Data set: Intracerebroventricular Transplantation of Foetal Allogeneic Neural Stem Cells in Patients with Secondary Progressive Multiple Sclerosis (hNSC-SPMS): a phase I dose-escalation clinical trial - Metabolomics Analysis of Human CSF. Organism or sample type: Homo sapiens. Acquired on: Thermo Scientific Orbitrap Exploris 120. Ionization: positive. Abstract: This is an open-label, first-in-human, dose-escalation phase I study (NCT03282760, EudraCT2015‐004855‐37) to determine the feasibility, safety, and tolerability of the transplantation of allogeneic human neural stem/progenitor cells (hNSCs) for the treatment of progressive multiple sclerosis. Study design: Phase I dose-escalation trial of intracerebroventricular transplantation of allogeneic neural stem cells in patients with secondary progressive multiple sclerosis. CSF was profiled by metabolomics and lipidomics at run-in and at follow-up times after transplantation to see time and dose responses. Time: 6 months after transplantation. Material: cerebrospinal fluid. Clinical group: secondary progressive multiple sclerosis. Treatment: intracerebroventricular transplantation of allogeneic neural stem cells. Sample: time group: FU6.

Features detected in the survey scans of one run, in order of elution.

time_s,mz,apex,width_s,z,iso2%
136,329.2299,1.3e5,1,-,-
136,264.0902,1.2e5,1,-,-
136,440.8693,1.0e5,5,-,-
136,80.9479,8.8e4,1,-,-
136,458.9819,8.3e4,1,-,-
136,373.2561,7.2e4,1,-,-
136,301.0586,7.1e4,1,-,-
136,138.9954,6.9e4,1,-,-
136,811.6030,6.1e4,3,-,-
136,207.0323,6.1e4,1,-,-
136,493.0426,5.8e4,1,-,-
136,183.9873,5.7e4,4,-,-
136,200.0004,4.4e4,2,-,-
136,436.9999,4.2e4,1,-,-
136,367.2456,7.1e5,2,1,-
136,236.1104,3.1e5,1,-,-
136,179.1543,1.9e5,1,-,-
136,327.2531,1.5e5,2,1,-
136,307.1880,1.2e5,2,1,-
136,841.1571,5.0e4,4,-,-
136,345.2637,4.0e4,4,-,-
137,113.0711,5.5e5,1,-,-
137,124.0871,4.8e5,1,-,-
137,83.0605,4.5e5,1,-,-
137,433.0474,1.4e5,1,1,-
137,451.2093,8.4e4,1,-,-
137,180.0807,6.0e4,1,-,-
137,465.2249,5.6e4,1,-,-
137,277.1774,1.9e5,1,1,-
137,415.0366,8.8e4,3,-,-
137,237.1849,8.1e4,1,-,-
137,339.2506,5.9e4,2,-,-
137,852.2304,5.5e4,3,-,-
137,918.1536,4.8e4,10,-,-
137,402.3578,4.5e4,4,-,-
137,406.3380,3.8e4,6,-,-
137,361.2326,4.8e5,1,-,-
137,299.2581,2.3e5,1,-,-
137,281.2475,1.3e5,1,-,-
137,497.2077,1.2e5,1,-,-
137,641.0677,1.0e5,1,-,-
137,845.1132,8.4e4,2,1,54
137,840.1582,5.8e4,3,-,-
137,565.1951,5.1e4,1,-,-
137,842.1557,4.9e4,4,-,-
137,264.0353,6.1e5,1,2,-
137,391.0912,4.8e5,1,-,-
137,284.5486,2.6e5,1,-,-
137,195.1016,2.2e5,1,-,-
137,481.0607,1.7e5,1,-,-
137,435.0550,1.4e5,1,-,-
137,265.0336,1.2e5,1,-,-
137,218.9197,1.0e5,13,-,-
137,512.9980,9.2e4,1,-,-
137,745.1541,8.0e4,1,-,-
137,534.9800,5.5e4,1,-,-
137,207.0175,5.4e4,9,-,-
137,554.0246,4.6e4,1,-,-
137,495.0220,4.6e4,2,-,-
137,263.0377,3.8e4,1,-,-
138,558.1348,5.2e5,1,-,-
138,209.1536,4.1e5,1,-,-
138,523.0977,2.6e5,1,1,-
138,323.1230,2.0e5,1,-,-
138,560.1315,1.9e5,2,-,-
138,281.1384,9.7e4,2,-,-
138,199.1692,9.7e4,1,-,-
138,111.1170,5.6e4,2,-,-
138,182.0092,2.2e5,1,-,-
138,555.0795,1.2e5,1,-,-
138,97.5145,1.1e5,6,-,-
138,99.0138,1.1e5,3,-,-
138,510.1677,8.0e4,1,-,-
138,365.1934,5.3e4,1,-,-
138,299.0617,2.5e5,2,-,-
138,225.0429,1.6e5,2,-,-
138,912.1979,1.5e5,5,1,64
138,491.0855,1.4e5,1,1,-
138,205.0171,1.2e5,7,-,-
138,281.0511,1.0e5,2,-,-
138,248.0590,9.8e4,2,-,-
138,857.1861,8.7e4,4,-,-
138,858.1870,7.9e4,3,1,-
138,300.0610,5.0e4,1,-,-
138,853.2305,4.8e4,3,-,-
138,154.9902,7.5e5,7,-,-
138,113.0711,5.8e5,2,-,-
138,124.0870,5.4e5,1,-,-
138,83.0605,4.6e5,1,-,-
138,315.0931,4.6e5,1,-,-
138,509.0739,4.2e5,1,1,16
138,355.0699,2.9e5,2,-,-
138,87.0918,2.3e5,2,-,-
138,128.1183,1.9e5,2,-,-
138,126.1027,1.3e5,2,-,-
138,503.0660,1.3e5,1,1,-
138,163.0978,1.2e5,4,-,-
138,111.0919,1.1e5,4,-,-
138,110.0714,1.1e5,4,-,-
138,260.0181,1.1e5,1,-,-
138,101.0712,1.0e5,2,-,-
138,322.0777,1.0e5,2,-,-
138,97.0762,7.6e4,4,-,-
138,112.0871,6.6e4,2,-,-
138,356.0690,6.3e4,2,-,-
138,179.0927,6.2e4,3,-,-
138,519.0297,6.1e4,1,-,-
138,373.0806,6.0e4,2,-,-
138,153.1134,6.0e4,2,-,-
138,280.5315,5.5e4,1,-,-
138,577.0613,4.5e4,1,-,-
139,276.1595,6.2e5,1,-,-
139,347.1829,3.3e5,1,-,-
139,473.0399,3.3e5,1,1,17
139,325.2010,2.0e5,1,-,-
139,618.1016,1.4e5,1,-,-
139,324.3261,1.1e5,2,1,-
139,691.0445,1.0e5,1,-,-
139,468.0845,5.4e4,2,-,-
139,623.0571,4.5e4,2,-,-
139,163.9905,4.4e4,8,-,-
139,541.0273,4.2e4,3,-,-
139,919.1522,3.9e4,10,-,-
139,105.0425,3.8e4,6,-,-
139,80.0495,2.7e5,6,-,-
139,304.8943,1.6e5,5,-,-
139,451.0579,1.6e5,1,1,22
139,320.2561,3.9e4,3,-,-
139,485.1128,3.3e5,1,1,-
139,427.0888,8.9e4,1,-,-
139,480.1573,6.5e4,1,-,-
140,111.5221,6.6e4,3,-,-
140,644.1901,4.1e5,3,1,36
140,357.0493,2.5e5,2,1,-
140,327.2143,1.6e5,9,-,-
140,717.1329,8.0e4,3,1,48
140,382.0713,7.7e4,2,2,-
140,361.5580,6.2e4,3,2,-
140,671.1268,6.0e4,3,1,-
140,359.0287,5.1e4,1,-,-
140,972.1650,5.0e4,3,1,61
140,407.1830,7.1e5,1,1,-
140,251.1278,2.5e5,1,-,-
140,649.1456,1.8e5,3,1,37
140,455.1598,1.7e5,1,-,-
140,595.1373,1.6e5,3,1,31
140,555.0793,8.3e4,1,-,-
140,225.0429,7.6e4,1,-,-
140,90.0085,5.6e4,3,-,-
140,649.1252,3.9e4,2,-,-
140,449.1639,3.1e5,1,-,-
140,709.0914,8.1e4,3,1,40
140,656.2264,5.4e4,2,1,-
141,171.0950,1.7e5,1,-,-
141,332.3313,1.2e5,5,1,-
141,440.8694,7.1e4,5,-,-
141,716.1937,6.0e4,4,-,-
141,319.2244,6.0e4,5,-,-
141,717.1939,4.8e4,3,1,-
141,653.1250,4.8e4,4,-,-
141,85.0762,6.6e5,4,-,-
141,113.0711,6.5e5,1,-,-
141,397.2011,5.2e5,1,-,-
141,83.0605,5.0e5,1,-,-
141,124.0871,4.5e5,1,-,-
141,440.2433,2.7e5,1,1,-
141,309.2061,2.4e5,1,-,-
141,435.1571,1.5e5,1,-,-
141,263.1279,1.3e5,1,-,-
141,470.2903,1.2e5,1,-,-
141,101.0712,1.0e5,2,-,-
141,372.8818,7.4e4,5,-,-
141,95.0605,5.1e4,1,-,-
141,125.0711,4.8e4,4,-,-
141,197.1536,6.3e4,1,-,-
141,431.2981,4.9e4,2,-,-
141,121.9663,2.4e5,7,-,-
141,387.2718,1.8e5,1,1,-
141,926.2488,1.7e5,4,1,65
141,147.9837,1.4e5,6,-,-
141,123.9645,1.4e5,8,-,-
141,393.2613,8.7e4,4,1,-
141,501.1078,3.9e4,2,-,-
142,209.1536,3.9e5,1,-,-
142,145.9855,2.9e5,6,-,-
142,790.2485,2.1e5,4,1,51
142,638.1094,2.1e5,1,-,-
142,243.1356,1.6e5,1,-,-
142,935.2029,1.0e5,4,1,-
142,579.1057,9.5e4,3,1,-
142,556.8601,5.7e4,6,-,-
142,939.5963,4.8e4,2,1,-
142,289.1540,6.6e5,1,1,-
142,343.2456,2.6e5,1,1,-
142,211.1094,1.1e5,1,-,-
142,330.1805,1.1e5,1,-,-
142,597.1169,4.1e4,2,-,-
142,267.1720,7.0e5,2,1,-
142,249.1849,4.5e5,1,1,-
142,299.2193,4.2e5,1,1,-
142,488.8725,8.2e4,8,-,-
142,312.2299,6.0e4,1,-,-
142,744.8524,4.1e4,7,-,-
143,931.2045,4.9e5,4,1,70
143,241.1774,3.5e5,1,-,-
143,795.2040,3.3e5,4,1,50
143,472.9021,1.1e5,8,-,-
143,335.2194,7.2e4,4,-,-
143,255.1930,6.7e4,1,-,-
143,314.3418,6.4e4,6,-,-
143,343.2244,4.9e4,1,-,-
143,728.1445,4.0e4,2,1,-
143,235.1693,3.8e5,1,1,-
143,487.0920,3.7e5,2,1,19
143,355.2844,2.3e5,1,-,-
143,381.2612,1.1e5,1,-,-
143,577.1058,7.1e4,2,1,-
143,745.1545,6.3e4,2,-,-
143,835.1238,5.9e4,2,-,-
143,836.1242,5.7e4,1,1,-
143,746.1547,5.4e4,1,1,-
143,647.3924,4.3e4,2,1,-
143,204.1383,1.2e5,1,-,-
143,447.0995,8.9e4,1,-,-
143,762.1807,7.7e4,2,1,51
143,917.1530,6.3e4,4,-,-
143,482.1368,4.5e4,2,-,-
143,357.3000,3.6e5,1,1,-
143,639.1059,1.4e5,2,1,16
143,83.0605,1.2e5,2,-,-
143,632.1539,8.1e4,1,-,-
143,339.2894,7.9e4,1,-,-
143,375.3104,6.0e4,2,-,-
144,637.1092,3.9e5,2,-,-
144,465.2800,2.2e5,1,1,-
144,601.2553,4.7e4,1,-,-
144,417.3452,6.3e5,1,1,-
144,365.1360,5.3e5,1,1,-
144,135.0030,5.2e5,1,-,-
144,294.9390,4.8e5,13,1,-
144,443.0313,4.6e5,1,1,19
144,415.0874,4.5e5,1,1,-
144,149.0448,4.5e5,1,-,-
144,498.9015,4.3e5,6,-,-
144,270.9777,3.1e5,1,-,-
144,433.0757,2.6e5,1,1,17
144,741.1958,2.4e5,1,-,-
144,742.1964,1.9e5,1,1,-
144,465.0132,1.7e5,2,1,19
144,547.0698,1.4e5,1,-,-
144,140.0683,1.3e5,2,-,-
144,396.0704,1.2e5,1,-,-
144,352.8976,1.1e5,7,-,-
144,469.0523,1.1e5,1,-,-
144,420.8851,9.6e4,8,-,-
144,474.9401,8.5e4,1,-,-
144,459.3559,6.7e4,1,-,-
144,393.1054,6.6e4,1,-,-
144,406.9527,6.4e4,4,-,-
144,600.9885,6.1e4,1,-,-
144,422.8822,3.9e4,7,-,-
144,167.0554,7.5e5,2,1,6
144,298.0819,5.6e5,2,-,-
144,406.1386,4.9e5,2,1,15
144,216.9227,3.2e5,13,-,-
144,190.0713,3.0e5,2,-,-
144,427.0678,1.4e5,1,-,-
144,80.9479,1.1e5,1,-,-
144,838.8387,8.1e4,5,-,-
144,322.2717,7.3e4,2,-,-
144,683.0439,6.9e4,1,-,-
144,434.1697,6.7e4,2,-,-
144,375.0949,6.6e4,1,-,-
144,168.0550,6.5e4,1,-,-
144,242.5324,5.5e4,2,-,-
144,300.0782,5.3e4,1,-,-
144,624.8478,4.8e4,5,-,-
144,338.1090,4.7e4,1,-,-
144,150.0444,4.3e4,2,-,-
144,124.0871,5.8e5,1,-,-
144,113.0711,4.8e5,1,-,-
144,463.2644,4.4e5,1,1,-
144,83.0605,3.4e5,1,-,-
144,566.8889,2.6e5,6,1,-
144,87.0918,1.7e5,1,-,-
144,599.2397,1.5e5,1,-,-
144,101.0711,1.1e5,3,-,-
144,445.2562,8.8e4,1,-,-
144,209.1536,7.3e4,1,-,-
144,692.8351,4.2e4,8,-,-
144,906.8263,4.0e4,4,-,-
145,373.2949,4.4e5,1,1,-
145,390.3216,3.5e5,1,1,-
145,407.1017,2.9e5,1,-,-
145,702.8640,1.5e5,6,1,-
145,735.2143,6.7e4,1,-,-
145,282.2793,6.2e4,2,-,-
145,222.0192,4.3e4,2,-,-
145,676.8645,3.8e4,6,-,-
145,383.2041,4.7e5,1,1,-
145,555.0794,4.2e5,1,1,-
145,239.0949,3.4e5,1,-,-
145,628.1951,2.5e5,2,1,-
145,221.0843,2.2e5,1,-,-
145,509.0741,1.8e5,1,1,-
145,367.2456,1.3e5,1,-,-
145,361.2222,9.1e4,1,-,-
145,776.2324,8.3e4,2,-,-
145,667.2265,8.3e4,1,-,-
145,793.2475,5.9e4,1,-,-
145,577.0618,5.7e4,1,-,-
145,67.0416,4.9e4,3,-,-
145,131.9037,3.8e4,2,-,-
145,239.6645,3.4e5,2,2,-
145,790.2485,1.8e5,2,1,-
145,170.0964,7.8e4,2,-,-
145,445.3134,5.5e4,1,-,-
145,105.0425,5.2e4,4,-,-
146,478.3218,7.3e5,3,1,-
146,547.0587,1.7e5,2,1,21
146,111.0204,4.1e5,3,-,-
146,631.0778,3.5e5,1,1,-
146,558.1347,3.3e5,1,-,-
146,556.1556,3.3e5,1,-,-
146,653.0595,1.0e5,1,-,-
146,69.0446,8.2e4,3,-,-
146,521.1184,7.0e5,1,1,32
146,583.0929,2.8e5,1,-,-
146,225.0429,9.1e4,2,-,-
147,299.0618,7.4e5,4,-,-
147,370.0568,1.9e5,4,-,-
147,341.0181,1.4e5,2,-,-
147,845.1148,1.1e5,2,-,-
147,734.2417,3.3e5,3,1,-
147,279.1591,2.8e5,1,-,-
147,79.0291,8.7e4,8,-,-
147,692.1450,5.1e5,3,-,-
147,448.1169,4.2e5,2,-,-
147,382.0446,2.6e5,4,-,-
147,373.0805,2.2e5,4,-,-
147,300.0611,2.0e5,3,-,-
147,740.1071,1.9e5,4,-,-
147,374.0976,1.3e5,2,-,-
147,432.0854,1.3e5,3,-,-
147,249.0585,1.2e5,4,-,-
147,326.3782,5.5e5,4,-,-
147,281.0514,2.7e5,3,-,-
147,765.1285,1.3e5,3,-,-
147,797.1381,1.1e5,2,-,-
148,224.0633,6.8e5,3,-,-
148,843.1439,5.8e5,4,1,41
148,315.0931,5.1e5,3,-,-
148,401.2874,4.5e5,1,-,-
148,725.1418,4.1e5,7,1,-
148,359.0286,3.7e5,4,-,-
148,308.0257,3.2e5,4,-,-
148,739.1066,2.5e5,4,-,-
148,447.0996,2.4e5,3,1,-
148,316.0924,1.6e5,3,-,-
148,357.2612,4.7e5,2,-,-
148,313.2349,4.6e5,1,-,-
148,463.2647,3.6e5,1,-,-
148,322.0778,3.3e5,4,-,-
148,694.1429,2.2e5,4,1,-
148,264.0904,1.9e5,2,-,-
148,717.2297,1.2e5,3,-,-
148,248.0589,6.1e5,4,-,-
148,691.1385,3.7e5,3,-,-
148,693.1459,2.9e5,2,-,-
148,677.1212,2.4e5,3,-,-
148,671.1536,1.3e5,4,-,-
148,225.0429,1.1e5,2,-,-
149,327.3817,1.2e5,5,-,-
149,724.1442,5.7e5,7,-,-
149,174.1277,2.0e5,10,-,-
149,360.0283,1.1e5,4,-,-
149,226.1591,5.6e5,1,-,-
149,716.2289,2.2e5,4,-,-
149,141.9586,9.9e4,3,-,-
150,87.0918,5.4e5,1,-,-
150,128.1184,4.6e5,2,-,-
150,569.2513,4.2e5,1,-,-
150,126.1027,3.0e5,2,-,-
150,371.1830,1.2e5,1,-,-
150,100.0759,1.0e5,2,-,-
150,101.1075,9.5e4,1,-,-
150,114.0664,7.2e4,1,-,-
150,391.1085,6.9e4,3,-,-
150,403.2328,7.3e5,6,1,-
150,845.1134,1.6e5,2,1,55
150,69.0446,1.5e5,6,-,-
150,331.2844,1.4e5,5,-,-
150,564.2960,1.4e5,1,-,-
150,790.2489,9.7e4,2,1,-
150,692.8355,7.3e4,4,-,-
150,624.8474,6.5e4,5,-,-
150,99.5124,6.4e4,1,-,-
150,370.5570,4.8e4,1,-,-
150,523.1828,1.2e5,1,-,-
150,329.1595,7.2e4,5,-,-
